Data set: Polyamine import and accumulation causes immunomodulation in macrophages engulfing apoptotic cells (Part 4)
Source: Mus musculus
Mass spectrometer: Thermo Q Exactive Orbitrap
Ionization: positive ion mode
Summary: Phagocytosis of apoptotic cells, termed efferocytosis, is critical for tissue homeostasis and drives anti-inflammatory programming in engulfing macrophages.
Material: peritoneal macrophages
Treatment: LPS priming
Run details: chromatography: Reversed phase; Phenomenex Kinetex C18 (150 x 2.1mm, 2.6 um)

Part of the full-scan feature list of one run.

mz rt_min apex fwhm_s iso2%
242.925 3.77 6.2e5 1 -
222.954 3.77 6.2e5 1 -
87.056 3.77 5.3e5 1 -
178.122 3.77 5.0e5 2 -
354.931 3.77 4.9e5 7 -
154.097 3.77 4.9e5 1 -
102.067 3.77 4.9e5 1 -
126.066 3.77 4.6e5 2 -
249.914 3.77 4.3e5 1 -
122.072 3.77 4.3e5 1 -
128.082 3.77 4.2e5 1 -
703.573 3.77 3.8e5 3 -
194.117 3.77 3.7e5 1 -
413.884 3.77 3.6e5 1 -
327.180 3.77 2.4e5 1 -
166.108 3.78 1.5e6 2 -
102.128 3.78 1.4e6 2 -
115.087 3.78 1.4e6 2 -
162.102 3.78 1.2e6 2 -
152.118 3.78 1.1e6 2 -
87.092 3.78 1.1e6 1 -
129.102 3.78 9.6e5 2 -
125.071 3.78 9.3e5 2 -
99.092 3.78 9.2e5 1 -
113.108 3.78 7.8e5 2 -
151.098 3.78 7.7e5 1 -
136.112 3.78 7.3e5 2 -
149.107 3.78 7.1e5 2 -
139.086 3.78 6.8e5 2 -
95.061 3.78 6.7e5 1 -
85.077 3.78 6.4e5 1 -
234.040 3.78 6.3e5 4 -
191.129 3.78 6.1e5 1 -
177.113 3.78 5.8e5 3 -
155.118 3.78 4.7e5 2 -
152.082 3.78 4.6e5 1 -
149.082 3.78 3.7e5 1 -
151.086 3.78 3.3e5 2 -
195.124 3.78 3.1e5 1 -
400.763 3.78 1.3e6 2 -
113.516 3.78 1.2e6 1 -
190.489 3.78 1.1e6 2 -
164.118 3.78 1.0e6 2 -
293.998 3.78 9.8e5 1 -
326.879 3.78 9.0e5 2 -
232.004 3.78 8.3e5 1 -
176.118 3.78 7.9e5 2 -
330.203 3.78 7.6e5 1 -
168.994 3.78 7.4e5 1 -
286.905 3.78 6.5e5 3 -
317.924 3.78 6.3e5 1 -
127.123 3.78 5.8e5 2 -
139.539 3.78 5.1e5 1 -
165.102 3.78 5.1e5 2 -
192.113 3.78 3.1e5 1 -
203.129 3.78 2.8e5 1 -
114.519 3.79 1.5e6 1 -
117.960 3.79 1.3e6 2 -
145.980 3.79 1.3e6 2 -
325.936 3.79 1.3e6 2 -
194.985 3.79 1.1e6 1 -
190.957 3.79 9.9e5 2 -
219.976 3.79 9.7e5 2 -
177.489 3.79 9.6e5 1 -
176.952 3.79 9.4e5 2 -
108.525 3.79 8.7e5 3 -
211.010 3.79 7.9e5 2 -
93.504 3.79 7.6e5 2 -
187.006 3.79 6.9e5 1 -
153.959 3.79 6.8e5 2 -
137.998 3.79 6.7e5 3 -
151.123 3.79 6.7e5 2 -
87.510 3.79 6.6e5 4 -
100.014 3.79 6.4e5 2 -
223.014 3.79 6.3e5 2 -
130.159 3.79 5.2e5 2 -
105.954 3.79 3.6e5 1 -
163.123 3.79 3.1e5 2 -
114.559 3.79 1.4e6 1 -
94.546 3.79 1.4e6 2 -
131.021 3.79 1.4e6 3 -
92.007 3.79 1.2e6 1 -
230.139 3.79 1.1e6 3 -
289.888 3.79 1.1e6 2 -
113.036 3.79 1.1e6 1 -
108.523 3.79 1.0e6 5 -
130.035 3.79 9.8e5 2 -
154.967 3.79 9.0e5 3 -
331.912 3.79 8.9e5 2 -
73.532 3.79 8.5e5 2 -
92.005 3.79 7.5e5 2 -
70.013 3.79 7.4e5 3 -
84.960 3.79 6.1e5 2 -
193.999 3.79 6.0e5 4 -
82.538 3.79 5.1e5 2 -
192.022 3.79 5.1e5 4 -
191.487 3.79 5.0e5 2 -
193.504 3.80 1.4e6 2 -
196.993 3.80 1.3e6 4 -
171.005 3.80 1.2e6 2 -
124.956 3.80 1.1e6 3 -
123.545 3.80 1.1e6 2 -
202.509 3.80 9.2e5 2 -
91.028 3.80 9.0e5 2 -
327.917 3.80 7.9e5 2 -
129.525 3.80 7.6e5 4 -
103.038 3.80 7.5e5 2 -
163.491 3.80 7.4e5 2 -
90.006 3.80 7.3e5 3 -
131.024 3.80 7.2e5 3 -
83.518 3.80 6.6e5 1 -
117.024 3.80 6.5e5 2 -
107.026 3.80 6.4e5 4 -
96.515 3.80 6.1e5 3 -
207.501 3.80 5.6e5 5 -
326.936 3.80 5.6e5 4 -
216.981 3.80 4.6e5 3 -
151.980 3.80 4.5e5 3 -
313.928 3.81 1.1e6 3 -
154.485 3.81 1.0e6 2 -
310.161 3.81 9.5e5 3 -
102.039 3.81 9.3e5 2 -
203.021 3.81 9.2e5 3 -
326.919 3.81 8.9e5 2 -
399.763 3.81 8.4e5 2 -
99.011 3.81 7.8e5 3 -
179.014 3.81 6.6e5 3 -
524.369 3.81 5.9e5 4 -
191.014 3.81 5.7e5 2 -
96.961 3.81 4.9e5 1 -
174.494 3.81 4.9e5 2 -
72.938 3.81 4.8e5 3 -
67.996 3.81 4.2e5 3 -
137.000 3.81 1.3e6 2 -
154.983 3.81 1.2e6 1 -
222.016 3.81 1.2e6 2 -
116.015 3.81 1.2e6 3 -
153.011 3.81 1.1e6 2 -
154.996 3.81 1.0e6 2 -
128.951 3.81 1.0e6 3 -
320.885 3.81 8.7e5 3 -
234.459 3.81 8.7e5 2 -
192.976 3.81 7.0e5 4 -
288.640 3.81 6.1e5 2 -
159.969 3.81 5.4e5 3 -
242.021 3.81 5.0e5 3 -
341.923 3.81 4.8e5 4 -
103.508 3.81 4.3e5 2 -
181.503 3.81 4.3e5 4 -
131.031 3.81 3.9e5 2 -
153.998 3.81 3.7e5 4 -
117.530 3.81 3.5e5 3 -
115.016 3.82 1.4e6 4 -
221.993 3.82 5.1e5 7 -
104.507 3.82 4.3e5 2 -
112.023 3.82 4.1e5 3 -
111.968 3.82 8.8e5 2 -
189.489 3.82 6.0e5 4 -
131.521 3.82 5.4e5 4 -
486.959 3.83 1.2e6 3 -
119.523 3.83 8.7e5 2 -
96.961 3.83 7.1e5 2 -
154.984 3.83 9.5e5 3 -
224.987 3.83 8.9e5 7 -
150.996 3.83 7.6e5 7 -
481.981 3.83 7.4e5 4 -
241.883 3.84 1.1e6 11 -
188.511 3.84 5.4e5 3 -
295.941 3.84 4.4e5 8 -
196.997 3.84 3.1e5 3 -
102.075 3.84 2.1e5 8 -
225.911 3.84 2.1e5 5 -
81.518 3.84 2.3e5 2 -
219.499 3.84 2.2e5 3 -
173.030 3.85 7.5e5 16 -
114.519 3.85 2.0e5 3 -
256.915 3.85 1.7e5 4 -
344.013 3.86 3.0e5 3 -
295.918 3.86 2.4e5 7 -
122.552 3.86 2.3e5 3 -
342.014 3.86 2.2e5 2 -
224.992 3.86 2.1e5 5 -
307.964 3.86 6.8e5 6 -
111.017 3.86 5.0e5 3 -
249.912 3.86 3.9e5 6 -
238.942 3.86 3.3e5 7 -
95.061 3.86 2.2e5 12 -
367.990 3.86 2.1e5 3 -
302.304 3.86 1.9e5 3 -
98.985 3.87 6.6e5 12 -
81.045 3.87 4.6e5 16 -
279.969 3.87 4.3e5 5 -
195.122 3.87 2.7e5 9 -
116.036 3.87 2.4e5 7 -
290.939 3.87 1.4e5 1 -
111.025 3.87 3.2e5 4 -
276.026 3.87 1.8e5 8 -
101.035 3.87 1.5e5 4 -
285.909 3.88 2.3e5 8 -
169.088 3.88 3.4e5 5 -
87.056 3.89 2.0e5 7 -
175.500 3.90 1.8e5 4 -
115.519 3.90 1.4e5 3 -
254.915 3.90 5.8e5 10 -
140.011 3.90 5.0e5 8 -
194.096 3.90 4.3e5 7 -
281.912 3.90 4.2e5 7 -
354.840 3.90 4.1e5 7 -
115.123 3.90 3.3e5 13 -
189.979 3.90 3.3e5 11 -
211.135 3.90 2.9e5 6 -
136.062 3.90 1.4e5 2 -
150.127 3.90 1.2e5 2 -
199.029 3.91 4.0e5 12 -
329.029 3.91 1.4e5 3 -
242.883 3.91 1.3e5 3 -
108.962 3.91 1.3e5 2 -
209.120 3.92 2.3e5 7 -
131.521 3.92 1.8e5 6 -
119.037 3.92 1.7e5 3 -
89.011 3.93 1.8e5 4 -
79.022 3.93 1.7e5 14 -
91.505 3.93 9.2e5 1 -
69.496 3.93 1.7e5 2 -
72.938 3.94 4.8e5 1 -
109.988 3.94 2.5e5 4 -
89.002 3.94 2.1e5 7 -
313.907 3.94 1.8e5 7 -
111.023 3.94 1.3e6 12 -
145.035 3.94 8.6e5 37 -
461.813 3.94 3.4e5 5 -
139.999 3.94 3.2e5 11 -
194.117 3.94 3.0e5 9 -
139.123 3.94 2.7e5 6 -
109.026 3.94 2.6e5 4 -
210.127 3.94 2.1e5 6 -
270.886 3.94 1.4e5 5 -
214.986 3.95 7.2e5 9 -
182.978 3.95 6.8e5 3 -
212.985 3.95 4.5e5 9 -
90.006 3.95 4.5e5 6 -
235.000 3.95 1.2e5 3 -
117.028 3.96 1.2e6 7 -
136.021 3.96 3.9e5 22 -
133.927 3.96 2.9e5 8 -
133.520 3.96 2.1e5 4 -
170.961 3.96 8.8e5 9 -
109.019 3.96 1.9e5 3 -
150.056 3.96 1.8e5 6 -
154.983 3.97 1.3e6 3 -
308.857 3.97 4.2e5 7 -
173.956 3.97 3.8e5 6 -
310.854 3.97 2.8e5 6 -
208.970 3.97 1.8e5 5 -
101.035 3.97 1.3e5 2 -
108.962 3.97 1.2e5 3 -
131.929 3.97 8.1e5 11 -
211.987 3.97 7.4e5 9 -
119.523 3.97 4.9e5 16 -
171.959 3.97 3.4e5 8 -
136.032 3.97 2.4e5 5 -
115.527 3.97 1.7e5 2 -
227.015 3.97 1.5e5 2 -
142.122 3.97 1.5e5 6 -
175.492 3.98 1.2e6 9 -
91.505 3.98 9.1e5 11 -
161.494 3.98 8.5e5 7 -
320.883 3.98 7.2e5 8 -
396.902 3.98 2.7e5 8 -
112.021 3.98 2.5e5 5 -
277.859 3.98 2.1e5 6 -
227.009 3.98 1.8e5 3 -
249.938 3.98 1.8e5 4 -
183.985 3.98 1.1e6 15 -
184.989 3.98 4.0e5 10 -
119.517 3.98 3.4e5 5 -
190.966 3.98 3.3e5 28 -
136.530 3.98 3.0e5 3 -
140.528 3.98 2.5e5 11 -
117.530 3.98 2.5e5 4 -
355.875 3.98 2.3e5 20 -
96.515 3.98 2.1e5 6 -
329.917 3.99 6.3e5 10 -
72.938 3.99 6.3e5 4 -
137.000 3.99 5.9e5 12 -
140.986 3.99 1.7e5 3 -
147.983 3.99 1.5e5 6 -
154.996 3.99 1.4e6 20 -
97.969 3.99 1.1e6 5 -
155.987 3.99 1.1e6 19 -
188.000 3.99 1.0e6 31 -
225.015 3.99 7.6e5 12 -
193.989 3.99 2.9e5 15 -
67.996 3.99 2.9e5 12 -
199.000 3.99 2.5e5 25 -
109.027 3.99 2.5e5 3 -
155.002 3.99 2.2e5 3 -
175.992 3.99 2.1e5 8 -
319.887 3.99 2.0e5 4 -
87.092 3.99 1.7e5 3 -
220.462 3.99 1.6e5 6 -
213.146 3.99 1.6e5 3 -
195.020 4.00 7.0e5 16 -
185.492 4.00 3.9e5 8 -
137.998 4.00 2.8e5 11 -
316.890 4.00 2.4e5 10 -
111.538 4.00 1.3e5 3 -
222.016 4.00 6.8e5 10 -
153.998 4.00 4.8e5 15 -
156.994 4.00 4.3e5 7 -
120.026 4.00 3.5e5 6 -
102.067 4.00 2.6e5 20 -
82.023 4.00 2.5e5 5 -
89.002 4.00 2.2e5 3 -
116.036 4.00 2.2e5 3 -
142.086 4.00 2.1e5 2 -
165.994 4.00 1.8e5 4 -
167.990 4.00 1.6e5 2 -
127.972 4.00 1.5e5 5 -
168.993 4.00 1.4e5 2 -
154.486 4.01 2.5e5 10 -
87.005 4.01 2.3e5 3 -
114.519 4.01 2.1e5 6 -
216.982 4.01 1.6e5 2 -
101.035 4.01 1.6e5 3 -
72.938 4.01 6.8e5 7 -
181.993 4.01 3.3e5 15 -
115.519 4.01 2.9e5 6 -
150.056 4.01 2.3e5 6 -
117.028 4.03 1.2e6 5 -
312.942 4.03 1.2e6 15 -
327.917 4.03 5.3e5 8 -
291.998 4.03 3.7e5 8 -
127.023 4.03 3.5e5 14 -
145.985 4.03 3.2e5 16 -
131.031 4.03 3.1e5 9 -
246.861 4.03 2.5e5 10 -
231.993 4.03 1.7e5 5 -
276.026 4.03 1.5e5 2 -
212.011 4.03 1.3e6 20 -
234.956 4.03 1.2e6 26 -
112.520 4.03 1.1e6 9 -
97.969 4.03 1.1e6 6 -
326.919 4.03 9.5e5 8 -
313.928 4.03 6.3e5 13 -
330.915 4.03 4.9e5 10 -
102.128 4.03 4.5e5 12 -
250.972 4.03 4.3e5 8 -
113.518 4.03 3.8e5 3 -
211.016 4.03 3.6e5 18 -
234.459 4.03 3.3e5 3 -
122.071 4.03 2.7e5 13 -
119.518 4.03 2.6e5 4 -
171.034 4.03 2.3e5 21 -
136.032 4.03 2.2e5 3 -
341.923 4.03 1.7e5 5 -
229.026 4.03 1.5e5 2 -
115.964 4.04 9.4e5 3 -
359.818 4.04 2.9e5 12 -
103.956 4.04 2.7e5 8 -
405.823 4.04 2.6e5 5 -
141.952 4.04 2.5e5 15 -
241.001 4.04 2.5e5 8 -
224.128 4.04 2.2e5 18 -
125.025 4.04 1.8e5 4 -
234.006 4.04 1.8e5 3 -
164.067 4.04 1.8e5 3 -
89.071 4.04 1.7e5 3 -
96.961 4.04 5.5e5 8 -
158.993 4.04 2.6e5 9 -
114.020 4.04 2.5e5 30 -
113.959 4.04 2.5e5 5 -
147.530 4.04 1.5e5 5 -
188.457 4.04 1.3e5 3 -
138.495 4.05 5.2e5 20 -
199.975 4.05 4.4e5 21 -
223.014 4.05 3.1e5 9 -
136.530 4.05 3.0e5 2 -
129.959 4.05 2.7e5 15 -
326.936 4.05 2.2e5 8 -
400.844 4.05 2.2e5 7 -
225.007 4.05 2.0e5 9 -
197.013 4.05 2.0e5 3 -
112.023 4.05 1.8e5 7 -
179.990 4.05 1.4e5 3 -
142.122 4.05 1.3e5 2 -
188.511 4.05 3.2e5 5 -
87.056 4.05 1.8e5 5 -
395.794 4.05 1.7e5 6 -
202.016 4.06 1.9e5 10 -
96.961 4.06 5.0e5 1 -
216.982 4.06 1.7e5 2 -
102.038 4.07 2.1e5 3 -
247.467 4.08 1.5e5 4 -
120.015 4.08 6.7e5 18 -
211.003 4.08 3.2e5 12 -
168.986 4.08 2.6e5 8 -
136.530 4.08 2.5e5 5 -
199.996 4.08 2.1e5 10 -
82.023 4.08 2.1e5 11 -
